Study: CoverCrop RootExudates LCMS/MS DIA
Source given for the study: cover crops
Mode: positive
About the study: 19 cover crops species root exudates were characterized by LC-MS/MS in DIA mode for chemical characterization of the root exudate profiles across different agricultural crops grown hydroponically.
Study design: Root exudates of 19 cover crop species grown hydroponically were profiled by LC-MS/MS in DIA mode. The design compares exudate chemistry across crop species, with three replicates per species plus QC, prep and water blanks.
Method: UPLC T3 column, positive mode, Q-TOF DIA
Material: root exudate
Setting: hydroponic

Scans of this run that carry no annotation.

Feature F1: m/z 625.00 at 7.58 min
597.3611 / 100
339.1218 / 33
201.0467 / 29
598.3647 / 26
300.2689 / 26
279.0934 / 25
349.1975 / 25
236.1432 / 24
84.9596 / 24
333.1050 / 23

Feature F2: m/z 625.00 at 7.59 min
597.3605 / 100
236.1435 / 49
300.2690 / 46
339.1210 / 42
84.9599 / 37
201.0471 / 36
295.1313 / 33
349.1991 / 33
279.0938 / 31
437.3419 / 30

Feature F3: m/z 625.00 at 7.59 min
597.3610 / 100
300.2683 / 79
236.1434 / 77
84.9598 / 58
279.0932 / 56
437.1934 / 56
437.3409 / 56
201.0469 / 54
409.1838 / 54
339.1214 / 49

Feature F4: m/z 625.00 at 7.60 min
236.1443 / 100
437.1942 / 99
300.2690 / 99
597.3603 / 88
409.1843 / 82
437.3416 / 63
84.9598 / 63
279.0935 / 62
201.0472 / 59
349.1981 / 51

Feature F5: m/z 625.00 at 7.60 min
437.1936 / 100
409.1831 / 75
236.1446 / 70
300.2677 / 70
597.3596 / 55
84.9599 / 54
201.0462 / 52
279.0932 / 51
145.1009 / 49
437.3409 / 41

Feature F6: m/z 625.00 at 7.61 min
439.3569 / 100
145.1014 / 73
597.3665 / 63
409.1830 / 61
437.1934 / 51
299.2013 / 47
619.4303 / 37
421.3454 / 36
300.2687 / 33
84.9599 / 33

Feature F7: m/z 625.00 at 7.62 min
439.3570 / 100
597.3734 / 42
421.3462 / 37
440.3599 / 31
145.1010 / 21
490.2317 / 18
598.3764 / 13
299.2014 / 13
615.3867 / 12
619.4313 / 12

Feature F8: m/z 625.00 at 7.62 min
439.3567 / 100
597.3757 / 35
421.3459 / 35
440.3599 / 31
598.3800 / 14
615.3885 / 14
422.3496 / 11
490.2317 / 11
145.1011 / 7
457.3671 / 7

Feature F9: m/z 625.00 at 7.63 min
439.3570 / 100
421.3463 / 39
597.3768 / 37
440.3602 / 34
615.3890 / 15
598.3806 / 13
422.3498 / 12
457.3671 / 8
490.2318 / 7
603.4254 / 6

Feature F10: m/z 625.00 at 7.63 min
439.3569 / 100
421.3466 / 47
597.3775 / 42
440.3611 / 27
615.3892 / 17
598.3813 / 16
422.3497 / 14
457.3673 / 9
603.4260 / 7
616.3927 / 7

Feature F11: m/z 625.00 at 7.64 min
439.3572 / 100
421.3465 / 37
597.3776 / 33
440.3605 / 26
615.3889 / 14
598.3813 / 12
422.3499 / 11
457.3675 / 7
611.3044 / 7
603.4258 / 6

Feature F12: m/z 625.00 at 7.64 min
439.3570 / 100
421.3467 / 34
597.3779 / 31
440.3611 / 28
615.3895 / 13
598.3813 / 11
422.3497 / 10
611.3043 / 8
457.3680 / 7
603.4255 / 5

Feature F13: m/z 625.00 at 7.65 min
439.3573 / 100
421.3464 / 31
597.3777 / 28
440.3610 / 26
615.3891 / 12
598.3812 / 10
422.3499 / 9
611.3043 / 9
457.3676 / 6
603.4256 / 5

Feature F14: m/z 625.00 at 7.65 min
439.3573 / 100
440.3614 / 29
421.3464 / 28
597.3774 / 26
615.3892 / 11
598.3813 / 10
611.3045 / 9
422.3500 / 9
457.3676 / 6
441.3649 / 5

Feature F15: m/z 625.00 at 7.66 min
439.3574 / 100
421.3469 / 38
597.3781 / 33
440.3608 / 31
615.3893 / 15
611.3046 / 13
598.3814 / 12
422.3507 / 12
490.2328 / 9
457.3679 / 7

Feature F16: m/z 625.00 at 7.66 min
439.3568 / 100
421.3468 / 36
597.3774 / 34
440.3604 / 31
615.3887 / 14
490.2324 / 14
598.3808 / 12
611.3048 / 11
422.3493 / 11
441.3676 / 8

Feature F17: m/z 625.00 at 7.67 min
439.3571 / 100
421.3464 / 37
597.3771 / 33
440.3603 / 30
490.2318 / 21
397.1844 / 14
615.3886 / 14
441.3693 / 12
598.3807 / 11
422.3495 / 11

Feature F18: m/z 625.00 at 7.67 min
439.3573 / 100
397.1839 / 38
421.3470 / 35
597.3761 / 33
490.2315 / 29
440.3601 / 28
441.3706 / 18
266.1911 / 15
279.0944 / 15
490.7345 / 15

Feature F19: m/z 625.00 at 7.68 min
397.1841 / 100
439.3567 / 94
300.2690 / 38
421.3466 / 36
399.1975 / 36
279.0946 / 35
490.2329 / 35
597.3741 / 34
201.0472 / 34
266.1905 / 33

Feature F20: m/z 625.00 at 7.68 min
397.1840 / 100
399.1991 / 65
358.2348 / 46
439.3570 / 41
329.1359 / 40
279.0937 / 36
84.9600 / 33
300.2693 / 33
201.0472 / 33
312.2686 / 24

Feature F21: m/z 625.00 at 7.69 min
329.1367 / 100
358.2360 / 80
399.1990 / 79
397.1840 / 68
409.1858 / 23
201.0466 / 23
279.0950 / 23
84.9600 / 22
105.0337 / 21
300.2685 / 20

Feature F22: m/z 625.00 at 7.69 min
329.1359 / 100
358.2356 / 56
399.1985 / 45
397.1831 / 21
105.0338 / 20
330.1390 / 19
359.2382 / 12
409.1823 / 10
400.2030 / 9
84.9600 / 9

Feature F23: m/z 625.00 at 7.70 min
329.1361 / 100
358.2354 / 35
399.1989 / 28
105.0337 / 21
330.1394 / 19
397.1840 / 8
359.2386 / 7
77.0389 / 6
400.2030 / 5
137.0596 / 5

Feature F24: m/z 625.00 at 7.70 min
329.1366 / 100
105.0339 / 24
358.2356 / 24
399.1992 / 22
330.1398 / 20
77.0389 / 6
141.0702 / 5
359.2388 / 5
154.0771 / 5
169.1016 / 5

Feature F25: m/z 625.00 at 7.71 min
329.1370 / 100
105.0338 / 29
330.1396 / 23
399.1992 / 19
358.2354 / 17
77.0388 / 8
141.0700 / 7
169.1015 / 6
154.0774 / 6
128.0623 / 6

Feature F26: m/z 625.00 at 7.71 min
329.1359 / 100
105.0337 / 28
330.1385 / 16
399.1990 / 14
358.2355 / 9
77.0389 / 8
141.0699 / 7
154.0774 / 6
169.1014 / 6
128.0620 / 6

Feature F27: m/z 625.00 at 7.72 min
329.1361 / 100
105.0337 / 25
330.1404 / 16
399.1990 / 10
141.0700 / 7
77.0389 / 7
154.0772 / 6
169.1015 / 6
128.0620 / 5
153.0696 / 5

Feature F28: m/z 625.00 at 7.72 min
329.1360 / 100
105.0337 / 27
330.1393 / 18
399.1990 / 8
141.0700 / 7
77.0388 / 7
154.0774 / 7
169.1012 / 6
128.0620 / 6
153.0694 / 5

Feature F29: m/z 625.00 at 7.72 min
329.1375 / 100
105.0337 / 40
330.1393 / 29
399.1991 / 12
141.0699 / 12
154.0773 / 11
77.0387 / 10
169.1011 / 10
128.0620 / 9
153.0695 / 9

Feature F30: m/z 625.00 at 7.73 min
329.1373 / 100
105.0337 / 38
330.1394 / 27
399.1992 / 14
141.0701 / 12
77.0389 / 11
154.0773 / 10
169.1012 / 10
128.0620 / 9
153.0694 / 8

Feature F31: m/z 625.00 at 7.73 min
329.1371 / 100
105.0338 / 37
330.1393 / 25
399.1990 / 21
141.0701 / 11
154.0774 / 11
77.0388 / 10
169.1013 / 9
128.0622 / 9
153.0694 / 8

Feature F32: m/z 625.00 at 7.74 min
329.1367 / 100
105.0338 / 34
399.1992 / 32
330.1392 / 22
141.0702 / 10
169.1012 / 9
154.0771 / 9
77.0387 / 9
128.0621 / 8
153.0696 / 7

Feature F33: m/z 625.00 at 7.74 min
329.1365 / 100
399.1989 / 48
105.0338 / 31
330.1393 / 19
141.0699 / 9
400.2024 / 9
154.0774 / 8
169.1012 / 8
77.0389 / 8
128.0621 / 7

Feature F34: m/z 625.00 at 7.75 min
329.1358 / 100
399.1986 / 72
105.0337 / 27
330.1393 / 18
400.2025 / 13
169.1012 / 8
141.0698 / 8
154.0771 / 7
77.0388 / 6
128.0621 / 6

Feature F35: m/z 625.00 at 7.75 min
399.1986 / 100
329.1358 / 94
105.0337 / 23
400.2017 / 18
330.1392 / 16
141.0702 / 8
169.1011 / 7
128.0625 / 6
77.0389 / 6
154.0771 / 6

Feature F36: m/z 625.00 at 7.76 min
399.1989 / 100
329.1360 / 58
400.2025 / 17
105.0336 / 14
313.1421 / 10
330.1392 / 10
536.3206 / 8
327.1412 / 7
84.9597 / 7
312.2686 / 7

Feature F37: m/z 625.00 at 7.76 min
399.1986 / 100
329.1361 / 39
302.3044 / 20
313.1416 / 19
400.2019 / 17
327.1414 / 15
268.2633 / 10
536.3181 / 10
84.9604 / 10
105.0338 / 9

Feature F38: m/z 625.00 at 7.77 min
399.1989 / 100
302.3052 / 57
313.1410 / 30
329.1364 / 29
327.1416 / 25
400.2027 / 18
569.2000 / 14
84.9598 / 14
279.0936 / 13
300.2682 / 13

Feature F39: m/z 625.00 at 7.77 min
302.3051 / 100
399.1986 / 93
313.1415 / 39
327.1417 / 37
329.1360 / 26
303.3086 / 19
400.2026 / 17
312.2687 / 16
201.0470 / 16
397.1842 / 15

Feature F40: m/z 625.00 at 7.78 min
302.3053 / 100
399.1986 / 70
313.1414 / 38
439.3559 / 35
329.1365 / 35
327.1415 / 32
303.3085 / 21
279.0933 / 17
84.9600 / 17
201.0467 / 16

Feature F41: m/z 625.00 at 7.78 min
302.3053 / 100
439.3571 / 92
329.1360 / 87
399.1985 / 62
313.1418 / 42
421.3459 / 36
327.1423 / 33
440.3607 / 27
303.3083 / 18
312.2694 / 18

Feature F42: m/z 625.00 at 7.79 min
329.1356 / 100
439.3568 / 85
302.3047 / 41
421.3459 / 35
399.1984 / 29
440.3599 / 25
597.3762 / 20
313.1417 / 20
330.1393 / 18
327.1414 / 17

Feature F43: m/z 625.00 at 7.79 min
329.1360 / 100
439.3572 / 54
421.3460 / 20
105.0337 / 18
330.1394 / 17
440.3605 / 16
155.0853 / 15
399.1985 / 14
302.3048 / 13
597.3769 / 13

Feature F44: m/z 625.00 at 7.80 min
329.1363 / 100
439.3571 / 36
105.0339 / 21
155.0859 / 19
330.1398 / 18
289.1151 / 15
421.3461 / 14
440.3606 / 10
129.0694 / 10
258.2795 / 10

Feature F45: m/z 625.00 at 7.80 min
329.1362 / 100
439.3569 / 23
289.1146 / 22
155.0857 / 22
105.0339 / 22
330.1392 / 18
295.1316 / 12
153.0698 / 12
258.2795 / 11
129.0696 / 11

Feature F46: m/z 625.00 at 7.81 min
329.1359 / 100
289.1146 / 25
105.0337 / 24
155.0854 / 22
330.1395 / 18
295.1317 / 16
439.3560 / 14
129.0697 / 12
153.0702 / 12
258.2791 / 11

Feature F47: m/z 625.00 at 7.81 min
329.1360 / 100
289.1144 / 34
105.0337 / 25
155.0854 / 23
295.1316 / 21
330.1397 / 18
567.2731 / 14
129.0697 / 13
153.0696 / 11
128.0618 / 10

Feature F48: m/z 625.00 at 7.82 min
329.1359 / 100
289.1148 / 43
295.1317 / 26
105.0338 / 24
155.0854 / 23
567.2739 / 18
330.1394 / 18
129.0696 / 12
128.0622 / 11
153.0694 / 11

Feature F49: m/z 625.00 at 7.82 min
329.1357 / 100
289.1143 / 60
295.1315 / 41
105.0337 / 26
567.2731 / 26
155.0854 / 23
330.1401 / 19
129.0695 / 13
128.0619 / 12
561.2574 / 12

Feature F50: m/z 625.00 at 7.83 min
329.1354 / 100
289.1144 / 99
295.1309 / 60
567.2724 / 39
105.0337 / 24
330.1396 / 21
155.0854 / 21
279.0934 / 18
201.0463 / 18
561.2568 / 16

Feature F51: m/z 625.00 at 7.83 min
289.1147 / 100
295.1314 / 60
329.1361 / 58
567.2737 / 37
201.0466 / 19
279.0931 / 18
300.2683 / 17
561.2576 / 16
273.1374 / 16
312.2691 / 16

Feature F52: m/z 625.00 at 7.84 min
289.1146 / 100
295.1314 / 56
329.1362 / 38
567.2729 / 32
597.3264 / 22
201.0464 / 21
279.0932 / 19
300.2686 / 16
84.9599 / 15
561.2577 / 15

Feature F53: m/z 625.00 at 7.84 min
289.1152 / 100
295.1321 / 62
329.1367 / 53
84.9599 / 46
597.3279 / 35
567.2763 / 24
279.0938 / 24
91.0544 / 20
201.0474 / 20
77.0389 / 19

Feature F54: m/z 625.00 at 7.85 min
289.1144 / 100
329.1357 / 93
295.1311 / 59
597.3256 / 54
567.2738 / 31
201.0469 / 23
279.0934 / 23
563.3750 / 22
155.0855 / 22
312.2690 / 21

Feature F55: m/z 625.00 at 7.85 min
329.1355 / 100
289.1145 / 48
295.1319 / 31
597.3254 / 29
155.0854 / 23
330.1397 / 19
453.1896 / 17
159.0437 / 16
563.3757 / 15
201.0465 / 14

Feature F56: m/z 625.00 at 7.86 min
329.1360 / 100
289.1144 / 25
155.0855 / 23
330.1395 / 18
295.1318 / 17
159.0442 / 16
153.0702 / 13
453.1893 / 12
597.3253 / 12
563.3759 / 12

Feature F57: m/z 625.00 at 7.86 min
329.1357 / 100
155.0853 / 22
330.1392 / 18
289.1145 / 17
159.0439 / 16
153.0700 / 12
295.1315 / 12
129.0694 / 11
128.0616 / 11
105.0338 / 10

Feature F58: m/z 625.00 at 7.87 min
329.1357 / 100
155.0855 / 22
330.1393 / 17
159.0437 / 16
153.0694 / 13
289.1145 / 12
563.3756 / 11
128.0616 / 11
129.0694 / 11
105.0334 / 10

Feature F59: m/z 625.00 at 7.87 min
329.1360 / 100
155.0855 / 22
330.1395 / 18
159.0438 / 15
563.3768 / 15
153.0694 / 13
129.0692 / 11
399.1981 / 10
289.1143 / 10
128.0616 / 10

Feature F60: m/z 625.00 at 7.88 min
329.1355 / 100
563.3753 / 21
155.0849 / 20
330.1393 / 17
399.1981 / 17
159.0438 / 14
153.0697 / 11
128.0619 / 10
129.0693 / 10
105.0334 / 10

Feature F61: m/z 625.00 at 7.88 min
329.1357 / 100
563.3757 / 38
399.1987 / 33
409.1827 / 31
155.0855 / 21
330.1400 / 17
159.0441 / 14
373.2820 / 12
289.1147 / 12
153.0694 / 11

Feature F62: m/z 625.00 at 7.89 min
409.1830 / 100
329.1359 / 91
563.3763 / 71
399.1982 / 48
373.2823 / 26
410.1867 / 20
564.3793 / 18
155.0856 / 17
330.1393 / 16
289.1149 / 14

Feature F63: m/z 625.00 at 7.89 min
409.1830 / 100
563.3760 / 50
329.1362 / 27
399.1992 / 24
410.1866 / 21
373.2824 / 17
564.3786 / 14
203.1075 / 9
569.1980 / 8
279.0938 / 7

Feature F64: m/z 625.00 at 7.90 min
409.1827 / 100
563.3760 / 40
410.1862 / 20
399.1989 / 11
564.3788 / 11
373.2820 / 10
203.1064 / 9
329.1364 / 8
569.1987 / 6
401.1729 / 5

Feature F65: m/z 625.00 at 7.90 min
409.1829 / 100
563.3759 / 40
410.1863 / 19
564.3787 / 11
203.1064 / 8
569.1989 / 5
373.2814 / 5
399.1990 / 5
263.1286 / 5
401.1727 / 5

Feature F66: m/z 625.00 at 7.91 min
409.1826 / 100
563.3756 / 47
410.1859 / 20
564.3785 / 13
203.1062 / 8
569.1982 / 6
263.1277 / 6
84.9600 / 4
279.0932 / 4
401.1714 / 4

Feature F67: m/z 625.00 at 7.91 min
409.1825 / 100
563.3755 / 68
410.1862 / 20
564.3794 / 19
569.1990 / 9
203.1063 / 8
263.1284 / 5
279.0940 / 5
489.3046 / 5
84.9598 / 4

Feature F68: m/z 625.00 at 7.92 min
563.3763 / 100
409.1830 / 91
564.3792 / 29
410.1864 / 19
569.1989 / 10
489.3029 / 8
203.1064 / 7
84.9601 / 6
201.0471 / 6
300.2696 / 6

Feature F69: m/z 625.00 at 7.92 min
563.3760 / 100
409.1830 / 60
564.3789 / 27
410.1867 / 12
489.3036 / 9
569.1982 / 8
565.3828 / 6
201.0468 / 5
279.0937 / 5
314.2836 / 5

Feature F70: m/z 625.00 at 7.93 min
563.3760 / 100
409.1828 / 53
564.3793 / 27
410.1864 / 10
489.3028 / 9
569.1995 / 6
565.3824 / 6
203.1072 / 5
242.1549 / 4
314.2842 / 4

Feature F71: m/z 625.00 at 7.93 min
563.3759 / 100
409.1831 / 71
564.3790 / 27
410.1865 / 13
489.3030 / 10
242.1536 / 7
203.1066 / 6
565.3809 / 5
314.2842 / 5
201.0466 / 5

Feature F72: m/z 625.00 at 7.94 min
563.3759 / 100
409.1830 / 91
564.3794 / 28
410.1868 / 18
489.3023 / 10
242.1540 / 10
203.1069 / 8
565.3824 / 5
263.1276 / 5
314.2832 / 4

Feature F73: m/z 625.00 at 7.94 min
409.1831 / 100
563.3761 / 99
564.3793 / 27
410.1867 / 20
489.3033 / 11
242.1545 / 10
203.1066 / 9
565.3818 / 5
263.1281 / 5
175.1137 / 5

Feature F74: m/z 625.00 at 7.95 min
409.1832 / 100
563.3762 / 95
564.3796 / 26
410.1868 / 20
489.3034 / 11
242.1543 / 10
203.1066 / 9
411.1936 / 6
565.3811 / 5
263.1286 / 5

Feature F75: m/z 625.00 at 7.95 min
563.3759 / 100
409.1831 / 92
564.3792 / 28
410.1866 / 17
411.1969 / 13
489.3030 / 13
242.1545 / 8
203.1066 / 8
565.3816 / 5
607.4019 / 5

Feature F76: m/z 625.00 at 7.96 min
563.3760 / 100
409.1830 / 69
411.1983 / 34
564.3790 / 28
489.3037 / 14
410.1868 / 14
270.3156 / 8
412.2015 / 7
203.1071 / 6
242.1545 / 6

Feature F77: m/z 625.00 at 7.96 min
563.3763 / 100
411.1987 / 77
409.1833 / 43
564.3796 / 27
412.2021 / 15
489.3040 / 15
270.3162 / 11
410.1869 / 8
607.4019 / 7
317.2958 / 5

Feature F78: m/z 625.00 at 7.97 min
411.1988 / 100
563.3760 / 66
412.2022 / 21
564.3795 / 18
409.1830 / 16
489.3036 / 10
270.3159 / 7
205.1223 / 7
265.1443 / 6
601.1312 / 6

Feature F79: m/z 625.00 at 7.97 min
411.1985 / 100
563.3758 / 58
412.2019 / 16
564.3790 / 16
205.1225 / 11
489.3034 / 9
265.1436 / 9
601.1311 / 8
409.1828 / 8
177.1272 / 8

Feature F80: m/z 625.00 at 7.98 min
411.1988 / 100
563.3762 / 34
412.2023 / 17
564.3792 / 9
205.1226 / 9
601.1310 / 8
265.1437 / 8
177.1272 / 7
489.3036 / 6
607.4020 / 3

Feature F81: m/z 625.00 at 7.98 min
411.1990 / 100
563.3758 / 25
412.2026 / 17
205.1225 / 8
601.1309 / 8
564.3794 / 7
265.1435 / 7
177.1271 / 6
489.3030 / 4
437.1938 / 4

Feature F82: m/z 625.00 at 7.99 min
411.1989 / 100
563.3759 / 22
412.2029 / 20
437.1931 / 9
601.1309 / 8
205.1225 / 8
265.1435 / 7
564.3793 / 6
177.1275 / 6
119.0855 / 4

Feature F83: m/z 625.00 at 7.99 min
411.1988 / 100
437.1930 / 19
563.3755 / 19
412.2035 / 16
601.1301 / 8
119.0854 / 8
205.1223 / 7
265.1437 / 6
564.3786 / 5
177.1270 / 5

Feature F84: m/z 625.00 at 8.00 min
411.1982 / 100
437.1928 / 40
563.3759 / 19
412.2033 / 16
119.0857 / 14
438.1964 / 10
601.1302 / 8
205.1222 / 6
265.1435 / 5
564.3789 / 5

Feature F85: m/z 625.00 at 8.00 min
411.1985 / 100
437.1926 / 90
119.0855 / 30
563.3754 / 27
438.1961 / 22
412.2014 / 21
601.1302 / 11
409.1826 / 9
564.3785 / 7
205.1218 / 7

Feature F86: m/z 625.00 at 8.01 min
437.1931 / 100
411.1987 / 93
119.0855 / 34
438.1963 / 26
563.3756 / 23
412.2017 / 20
409.1830 / 12
601.1310 / 8
453.1671 / 8
564.3784 / 7

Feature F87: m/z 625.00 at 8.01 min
411.1987 / 100
437.1928 / 98
119.0856 / 32
438.1964 / 25
412.2020 / 22
563.3757 / 20
409.1830 / 14
453.1669 / 7
205.1221 / 7
265.1436 / 6

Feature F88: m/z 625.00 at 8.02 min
411.1982 / 100
437.1929 / 73
119.0856 / 21
438.1964 / 18
412.2016 / 17
563.3759 / 14
409.1829 / 12
205.1222 / 7
265.1435 / 6
177.1274 / 6

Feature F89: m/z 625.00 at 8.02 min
411.1984 / 100
437.1929 / 41
412.2015 / 15
119.0857 / 12
438.1965 / 10
563.3760 / 10
409.1830 / 9
205.1224 / 7
177.1270 / 6
265.1438 / 6

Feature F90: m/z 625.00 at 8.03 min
411.1982 / 100
437.1931 / 21
412.2011 / 18
205.1221 / 8
409.1833 / 6
177.1270 / 6
563.3759 / 6
119.0855 / 6
265.1436 / 6
438.1964 / 5

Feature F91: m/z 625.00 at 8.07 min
411.1989 / 100
412.2021 / 22
205.1224 / 8
437.1937 / 7
177.1270 / 7
268.2632 / 6
265.1442 / 6
399.1988 / 6
341.1570 / 4
411.4039 / 4

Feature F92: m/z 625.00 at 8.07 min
411.1990 / 100
412.2021 / 22
268.2634 / 11
205.1224 / 8
177.1274 / 7
341.1574 / 6
265.1439 / 5
399.1991 / 5
437.1935 / 4
411.4039 / 4

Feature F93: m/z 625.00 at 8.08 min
411.1988 / 100
412.2024 / 15
268.2637 / 15
205.1228 / 9
341.1573 / 8
177.1274 / 8
265.1438 / 6
413.2081 / 3
269.2672 / 3
399.1993 / 3

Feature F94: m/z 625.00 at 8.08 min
411.1990 / 100
412.2030 / 19
268.2636 / 16
205.1223 / 9
341.1569 / 9
177.1272 / 8
265.1434 / 6
269.2674 / 3
413.2070 / 2
159.1169 / 2

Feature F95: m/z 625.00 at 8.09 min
411.1991 / 100
412.2027 / 17
268.2636 / 11
341.1569 / 8
205.1224 / 8
177.1273 / 7
265.1435 / 5
413.2094 / 2
269.2667 / 2
159.1166 / 2

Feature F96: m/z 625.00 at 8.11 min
411.1991 / 100
412.2018 / 22
341.1572 / 12
205.1223 / 6
177.1272 / 5
265.1442 / 5
411.4038 / 4
413.2049 / 3
268.2635 / 3
409.1827 / 3

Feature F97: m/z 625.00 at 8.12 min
411.1986 / 100
412.2015 / 19
409.1826 / 13
561.3609 / 10
242.2844 / 7
415.1728 / 6
314.2840 / 6
84.9597 / 6
201.0464 / 5
279.0938 / 5

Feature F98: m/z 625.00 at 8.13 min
411.1987 / 100
412.2022 / 19
409.1826 / 13
561.3602 / 10
415.1729 / 9
255.2321 / 9
314.2846 / 8
84.9602 / 7
242.2845 / 6
201.0466 / 6

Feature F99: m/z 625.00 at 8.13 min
411.1984 / 100
412.2022 / 20
409.1831 / 11
255.2317 / 9
561.3588 / 8
415.1730 / 7
314.2838 / 6
84.9599 / 5
279.0937 / 5
205.1221 / 5

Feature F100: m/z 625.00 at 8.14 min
411.1985 / 100
412.2022 / 20
409.1838 / 8
561.3605 / 6
255.2323 / 6
205.1226 / 6
314.2845 / 5
401.1731 / 5
415.1726 / 5
177.1266 / 5

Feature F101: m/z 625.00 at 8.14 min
411.1987 / 100
412.2023 / 20
205.1225 / 6
409.1836 / 5
177.1270 / 5
265.1447 / 4
561.3602 / 4
401.1726 / 4
314.2844 / 3
411.4041 / 3

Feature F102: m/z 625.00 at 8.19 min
411.1985 / 100
412.2025 / 19
423.1988 / 8
401.1721 / 8
314.2848 / 7
409.1833 / 6
279.0940 / 6
201.0469 / 5
84.9601 / 5
415.1730 / 5

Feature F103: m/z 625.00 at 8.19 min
411.1991 / 100
412.2029 / 19
401.1726 / 15
423.1988 / 10
314.2849 / 7
409.1834 / 6
84.9597 / 6
279.0937 / 6
415.1728 / 6
163.1121 / 5

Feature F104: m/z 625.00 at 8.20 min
411.1991 / 100
401.1727 / 23
412.2025 / 19
423.1996 / 10
91.0545 / 9
304.3002 / 8
314.2850 / 7
409.1838 / 7
84.9604 / 6
415.1734 / 6

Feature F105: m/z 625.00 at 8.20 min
411.1988 / 100
401.1723 / 30
304.3000 / 29
412.2022 / 21
91.0544 / 19
212.2373 / 16
423.2000 / 10
314.2850 / 8
84.9601 / 7
415.1718 / 7

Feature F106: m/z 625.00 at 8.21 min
411.1988 / 100
304.3001 / 67
91.0544 / 37
212.2377 / 35
401.1724 / 30
412.2022 / 19
305.3035 / 14
337.2350 / 8
423.1996 / 8
314.2844 / 8

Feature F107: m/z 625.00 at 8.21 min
411.1990 / 100
304.3005 / 97
91.0546 / 52
212.2379 / 51
401.1724 / 25
305.3037 / 21
412.2022 / 20
437.1941 / 11
337.2349 / 10
314.2850 / 8

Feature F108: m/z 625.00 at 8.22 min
304.3004 / 100
411.1989 / 95
212.2377 / 51
91.0544 / 49
305.3033 / 21
437.1938 / 20
412.2022 / 19
401.1723 / 17
337.2352 / 8
213.2413 / 7

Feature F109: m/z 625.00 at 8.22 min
411.1990 / 100
304.3004 / 81
91.0544 / 42
212.2379 / 41
437.1941 / 35
412.2031 / 19
305.3040 / 17
401.1725 / 12
438.1978 / 8
119.0854 / 8

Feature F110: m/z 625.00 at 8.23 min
411.1989 / 100
304.3003 / 51
437.1937 / 42
91.0544 / 29
212.2377 / 26
412.2025 / 19
305.3038 / 11
438.1965 / 10
401.1726 / 9
119.0856 / 9

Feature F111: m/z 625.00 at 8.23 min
411.1988 / 100
437.1936 / 41
304.3001 / 29
412.2026 / 19
91.0543 / 16
212.2374 / 14
339.1798 / 12
438.1968 / 10
119.0856 / 9
401.1725 / 9

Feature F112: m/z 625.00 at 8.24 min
411.1985 / 100
437.1930 / 35
412.2021 / 20
339.1790 / 16
304.2997 / 15
337.1050 / 14
91.0541 / 10
401.1722 / 10
119.0855 / 8
438.1957 / 8

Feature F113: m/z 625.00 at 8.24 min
411.1988 / 100
337.1049 / 30
437.1938 / 24
339.1790 / 20
412.2030 / 19
401.1720 / 8
304.3005 / 8
91.0540 / 7
441.2243 / 7
119.0854 / 7

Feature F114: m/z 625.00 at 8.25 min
411.1987 / 100
337.1051 / 55
339.1788 / 23
412.2025 / 19
437.1936 / 15
338.1085 / 10
105.0338 / 8
314.2841 / 7
401.1719 / 7
91.0544 / 6

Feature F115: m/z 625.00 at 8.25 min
411.1987 / 100
337.1046 / 77
339.1782 / 20
412.2024 / 19
338.1081 / 15
105.0337 / 12
77.0388 / 8
437.1943 / 7
314.2840 / 7
401.1734 / 6

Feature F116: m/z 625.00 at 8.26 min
411.1987 / 100
337.1048 / 85
412.2024 / 20
338.1084 / 15
339.1788 / 15
105.0339 / 13
77.0390 / 9
314.2838 / 6
84.9599 / 6
279.0928 / 5

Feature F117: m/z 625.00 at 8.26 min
411.1988 / 100
337.1052 / 78
412.2025 / 19
338.1088 / 14
105.0337 / 11
339.1790 / 9
77.0387 / 7
314.2842 / 6
84.9600 / 6
163.1119 / 6

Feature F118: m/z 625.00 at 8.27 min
411.1988 / 100
337.1046 / 56
412.2020 / 19
338.1084 / 9
401.1722 / 8
105.0336 / 8
339.1784 / 6
314.2842 / 6
77.0386 / 6
84.9598 / 6
